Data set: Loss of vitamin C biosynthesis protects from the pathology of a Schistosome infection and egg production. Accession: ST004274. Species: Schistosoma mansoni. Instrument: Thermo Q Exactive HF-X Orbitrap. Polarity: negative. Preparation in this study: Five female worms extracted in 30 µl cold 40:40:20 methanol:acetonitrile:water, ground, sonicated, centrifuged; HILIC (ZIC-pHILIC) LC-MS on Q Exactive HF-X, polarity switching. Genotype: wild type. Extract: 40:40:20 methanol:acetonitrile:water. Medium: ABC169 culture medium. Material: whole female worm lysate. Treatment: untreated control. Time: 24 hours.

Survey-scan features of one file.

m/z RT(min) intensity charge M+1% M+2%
141.017 10.71 5.2e6 - - -
442.017 10.77 4.8e6 1 9 2
192.023 10.81 5.3e6 - - -
121.030 10.85 8.2e6 1 1 -
111.009 10.87 7.4e6 - - -
191.020 10.93 1.7e8 - - -
294.993 10.93 5.4e6 1 6 4
88.040 10.94 4.0e6 - - -
111.009 10.96 1.1e7 1 5 -
121.029 10.96 7.3e6 - - -
191.020 11.00 1.9e8 1 7 1
111.009 11.00 1.2e7 - - -
119.035 11.06 1.3e7 - - -
111.009 11.06 7.7e6 - - -
89.024 11.06 4.5e6 - - -
121.029 11.10 1.0e7 - - -
89.024 11.16 5.1e6 - - -
88.040 11.17 3.7e6 - - -
121.030 11.19 1.3e7 - - -
119.035 11.19 9.7e6 - - -
166.023 11.19 3.9e6 1 9 -
173.009 11.19 3.5e6 1 6 -
338.989 11.23 5.5e6 1 7 -
88.040 11.25 3.8e6 1 3 -
88.040 11.33 3.7e6 - - -
121.030 11.37 1.1e7 - - -
165.019 11.39 4.8e7 - - -
119.035 11.39 1.0e7 - - -
121.029 11.41 1.1e7 - - -
116.928 11.46 3.7e6 - - -
89.024 11.48 4.6e6 - - -
121.030 11.54 8.1e6 - - -
521.983 11.54 5.4e6 1 10 3
194.906 11.56 1.0e7 - - -
89.024 11.66 4.9e6 - - -
194.906 11.67 1.3e7 - - -
121.030 11.69 6.8e6 - - -
141.017 11.71 5.0e6 - - -
166.023 11.73 3.4e6 - - -
194.906 11.75 1.6e7 - - -
88.040 11.77 3.6e6 - - -
119.035 11.79 8.9e6 - - -
116.928 11.79 8.1e6 - - -
89.024 11.83 4.7e6 - - -
119.035 11.87 1.2e7 - - -
121.030 11.94 1.1e7 - - -
89.024 11.96 5.0e6 - - -
166.023 12.04 3.8e6 1 4 -
119.035 12.06 1.2e7 - - -
121.030 12.06 8.2e6 1 1 1
116.928 12.12 1.1e7 - - -
121.029 12.12 9.7e6 - - -
145.098 12.14 2.6e7 1 0 1
194.906 12.19 2.2e7 1 1 2
116.928 12.19 1.5e7 - - -
195.906 12.19 3.4e6 - - -
134.895 12.21 5.6e6 - - -
194.906 12.23 2.2e7 - - -
145.098 12.25 1.7e7 - - -
89.024 12.25 4.5e6 - - -
119.035 12.29 1.2e7 - - -
116.929 12.31 1.3e7 1 0 -
88.040 12.31 3.4e6 - - -
194.906 12.33 2.0e7 - - -
121.030 12.33 7.5e6 - - -
89.024 12.33 4.7e6 - - -
116.928 12.34 1.2e7 1 0 -
119.035 12.44 1.2e7 - - -
116.928 12.48 7.9e6 - - -
173.104 12.57 1.8e7 1 6 -
131.082 12.57 3.7e6 - - -
119.035 12.59 1.2e7 - - -
116.928 12.59 5.6e6 - - -
121.029 12.65 9.1e6 1 1 -
155.002 12.69 6.6e6 - - -
119.035 12.71 1.2e7 1 4 -
89.024 12.75 4.4e6 - - -
116.928 12.76 4.7e6 - - -
116.929 12.84 4.2e6 - - -
121.030 12.86 1.1e7 - - -
179.014 12.86 3.9e6 - - -
121.030 12.96 6.8e6 - - -
179.014 13.03 3.9e6 - - -
121.030 13.05 7.0e6 - - -
119.035 13.07 1.2e7 - - -
116.928 13.09 3.3e6 - - -
166.023 13.13 4.0e6 - - -
121.029 13.15 1.2e7 - - -
194.906 13.15 7.8e6 - - -
141.017 13.15 6.2e6 - - -
179.014 13.15 4.3e6 - - -
89.024 13.19 4.0e6 - - -
119.035 13.26 1.2e7 - - -
194.906 13.26 6.1e6 - - -
121.030 13.30 6.7e6 - - -
89.024 13.34 4.2e6 - - -
89.024 13.40 4.3e6 - - -
121.029 13.46 1.0e7 1 0 -
194.906 13.46 6.7e6 - - -
179.014 13.53 4.1e6 - - -
194.906 13.57 6.2e6 - - -
121.030 13.59 6.0e6 - - -
221.025 13.59 3.4e6 - - -
89.024 13.61 4.2e6 - - -
119.035 13.65 1.2e7 - - -
121.029 13.69 7.7e6 - - -
89.024 13.71 4.1e6 - - -
89.024 13.75 4.1e6 - - -
119.035 13.84 1.2e7 - - -
141.017 13.86 5.9e6 - - -
121.029 13.92 9.0e6 - - -
166.023 13.94 3.5e6 - - -
179.014 13.96 5.1e6 - - -
89.024 14.11 3.9e6 - - -
119.035 14.13 1.3e7 - - -
121.029 14.15 9.9e6 - - -
119.035 14.19 1.0e7 - - -
121.030 14.19 7.9e6 - - -
89.024 14.21 4.0e6 - - -
221.025 14.25 4.0e6 - - -
89.024 14.25 3.9e6 - - -
119.035 14.30 1.1e7 - - -
221.025 14.32 4.0e6 - - -
121.029 14.34 1.1e7 - - -
179.014 14.34 5.7e6 - - -
194.906 14.34 5.3e6 - - -
166.023 14.34 3.7e6 - - -
141.017 14.40 6.2e6 - - -
221.025 14.42 4.2e6 - - -
